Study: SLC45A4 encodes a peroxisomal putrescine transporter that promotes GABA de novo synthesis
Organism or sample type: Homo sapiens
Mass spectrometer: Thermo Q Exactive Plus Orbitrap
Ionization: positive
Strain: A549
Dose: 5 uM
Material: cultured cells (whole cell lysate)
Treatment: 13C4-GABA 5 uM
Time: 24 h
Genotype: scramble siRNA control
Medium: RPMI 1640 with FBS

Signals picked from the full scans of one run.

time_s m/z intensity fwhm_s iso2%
399 890.939 5.8e5 12 -
399 524.952 5.7e5 12 -
399 539.469 1.0e6 10 -
399 472.996 6.9e5 13 -
400 497.966 2.5e6 11 -
400 755.954 1.1e6 11 -
400 796.956 8.3e5 11 -
400 580.470 7.9e5 11 -
400 294.963 3.7e5 15 -
400 374.962 1.2e7 15 -
400 105.027 3.6e5 4 -
400 510.448 3.8e5 6 -
400 756.457 3.8e5 9 -
400 622.975 3.0e5 11 -
400 786.953 6.3e5 14 -
400 972.941 3.5e5 9 -
401 456.965 6.3e6 14 -
401 621.472 8.9e5 11 -
401 808.936 8.6e5 12 -
401 390.993 6.5e5 14 -
401 767.935 5.8e5 7 -
401 662.975 3.6e5 5 -
401 738.914 3.5e5 6 -
401 226.987 1.9e7 17 -
401 212.972 5.9e5 17 -
401 360.946 5.4e5 14 -
401 632.951 1.3e6 11 -
401 591.950 1.3e6 12 -
401 550.948 1.1e6 13 -
401 704.952 7.5e5 14 -
402 292.959 2.0e7 16 -
402 673.952 1.2e6 12 -
402 685.933 5.8e5 7 -
402 578.960 3.7e5 15 -
402 950.958 3.3e5 13 -
402 633.452 4.1e5 7 -
402 592.452 3.7e5 6 -
402 868.954 3.4e5 10 -
402 551.451 3.2e5 4 -
403 509.947 1.1e6 14 -
403 726.934 9.8e5 13 -
403 468.946 5.3e5 8 -
403 674.454 4.5e5 6 -
403 603.930 4.8e5 6 -
403 270.977 1.9e6 17 -
403 644.931 1.2e6 8 -
403 227.991 9.0e5 17 -
404 622.950 1.1e6 15 -
404 144.984 5.2e5 14 -
404 414.954 5.1e5 10 -
404 521.927 4.2e5 7 -
404 562.929 9.3e5 10 -
404 398.923 7.8e5 9 -
404 518.965 9.9e5 11 -
404 458.944 7.8e5 8 -
404 496.958 5.7e5 16 -
404 540.947 1.1e6 16 -
404 614.953 3.2e5 8 -
405 624.929 3.2e5 8 -
405 250.948 3.8e6 10 -
405 332.951 1.4e6 10 -
405 480.926 1.0e6 8 -
405 542.927 3.6e5 7 -
405 128.953 2.4e7 20 -
405 344.984 2.7e6 20 -
406 376.941 1.4e6 10 -
406 316.920 9.2e5 7 -
406 411.009 8.0e5 19 -
406 106.972 4.8e5 16 -
406 520.944 4.3e5 7 -
406 436.962 3.4e5 9 -
406 294.938 8.6e5 9 -
406 272.956 4.0e5 9 -
406 337.104 3.1e5 12 -
406 365.135 4.4e5 11 -
406 129.957 3.1e5 15 -
407 210.956 1.9e6 9 -
407 167.169 4.1e5 8 -
407 318.899 3.8e5 5 -
407 280.953 3.1e5 10 -
408 215.125 5.6e5 20 -
408 274.910 3.4e5 5 -
408 166.667 2.1e6 11 -
408 105.042 6.7e5 5 -
408 173.078 9.3e5 14 -
408 174.149 5.4e5 11 -
409 168.946 1.2e6 10 -
409 234.917 1.0e6 7 -
409 261.109 6.5e5 12 -
409 296.918 3.9e5 7 -
409 385.049 1.2e6 4 -
409 467.052 6.2e5 4 -
409 409.010 6.0e5 4 -
409 303.046 3.7e6 5 -
409 383.203 1.6e6 12 -
410 327.008 1.6e6 6 -
410 255.092 1.5e6 7 -
410 154.058 1.4e6 4 -
410 337.095 5.9e5 5 -
410 136.048 3.5e5 4 -
410 478.323 3.2e5 12 -
410 221.044 6.8e6 7 1
410 261.036 1.6e6 6 -
410 217.104 5.6e5 18 -
410 284.997 4.9e5 7 -
410 137.028 3.8e5 7 -
410 216.116 3.4e5 7 -
410 153.991 3.1e5 8 -
411 461.035 3.3e5 6 -
411 138.044 3.0e5 7 -
411 328.987 3.0e5 7 -
411 138.034 1.2e6 7 -
411 179.033 7.8e5 7 -
411 139.041 2.4e7 7 1
411 379.032 4.2e5 11 -
411 305.026 3.5e5 7 -
411 220.037 3.2e5 7 -
412 245.005 5.9e5 8 -
412 115.117 5.7e5 20 -
412 203.223 1.3e6 22 -
412 91.441 4.1e5 7 -
412 361.056 3.1e5 7 -
412 114.128 1.0e6 16 -
413 132.077 1.5e7 9 1
413 120.070 7.4e5 10 -
413 239.665 5.8e5 12 -
413 95.077 6.6e7 11 -
413 146.165 4.2e6 21 -
413 94.071 3.2e6 11 -
413 100.112 1.2e6 23 -
413 110.027 1.2e6 9 -
413 281.052 3.7e5 18 -
414 297.030 9.3e5 17 -
414 256.053 6.7e5 16 -
414 98.087 5.2e5 10 -
414 91.052 3.6e5 11 -
414 94.081 7.4e5 11 -
414 215.027 3.3e5 15 -
414 331.078 3.1e5 13 -
414 93.065 9.2e5 5 -
414 92.059 5.2e5 11 -
415 132.066 1.5e6 13 -
415 97.082 3.4e5 10 -
416 199.049 4.0e5 17 -
419 147.168 3.3e5 22 -
420 154.645 3.7e5 16 -
422 195.128 5.9e6 11 -
422 195.624 1.2e6 15 -
422 151.083 4.4e5 9 -
422 168.154 1.5e6 16 -
422 194.122 9.2e5 11 -
422 199.999 4.5e5 22 -
423 187.191 3.0e5 23 -
424 165.051 4.6e6 23 -
424 140.002 4.0e6 19 -
424 184.045 6.9e5 21 -
424 225.072 4.6e5 22 -
424 200.996 4.0e5 23 -
425 181.028 1.0e7 21 1
425 200.023 2.8e6 20 -
425 199.001 1.0e6 23 -
425 72.081 7.0e5 26 -
425 222.055 5.3e5 21 -
425 124.024 3.4e5 20 -
425 241.049 1.4e6 19 -
425 89.108 1.3e6 27 -
425 167.048 6.7e5 20 -
425 166.051 5.0e5 25 -
425 146.092 3.6e5 10 -
426 98.976 3.3e5 18 -
426 158.012 4.8e5 23 -
429 162.112 3.0e6 9 -
434 129.066 9.6e5 10 -
435 120.066 3.5e5 20 -
436 406.279 7.7e5 79 -
436 361.221 5.3e5 342 -
439 360.180 3.7e5 330 -
446 122.081 9.9e5 27 -
447 79.044 2.3e6 12 -
451 90.055 6.9e6 9 -
464 90.073 3.1e5 2 -
465 89.067 6.7e5 2 -
467 89.067 1.1e6 2 -
469 147.076 3.9e6 15 1
470 107.100 1.4e6 15 -
470 89.067 1.3e6 3 -
470 198.065 1.2e6 20 -
470 192.057 2.8e6 14 -
470 169.058 9.0e5 13 -
470 351.159 4.1e5 12 -
470 84.045 3.6e5 17 -
471 176.083 1.5e7 13 -
471 153.095 9.8e6 16 -
471 135.072 3.3e6 15 -
471 175.077 2.3e6 13 -
471 130.050 1.1e6 16 -
471 378.248 8.2e5 332 -
471 329.178 6.3e5 9 -
471 158.073 5.7e5 13 -
471 87.045 3.0e6 12 -
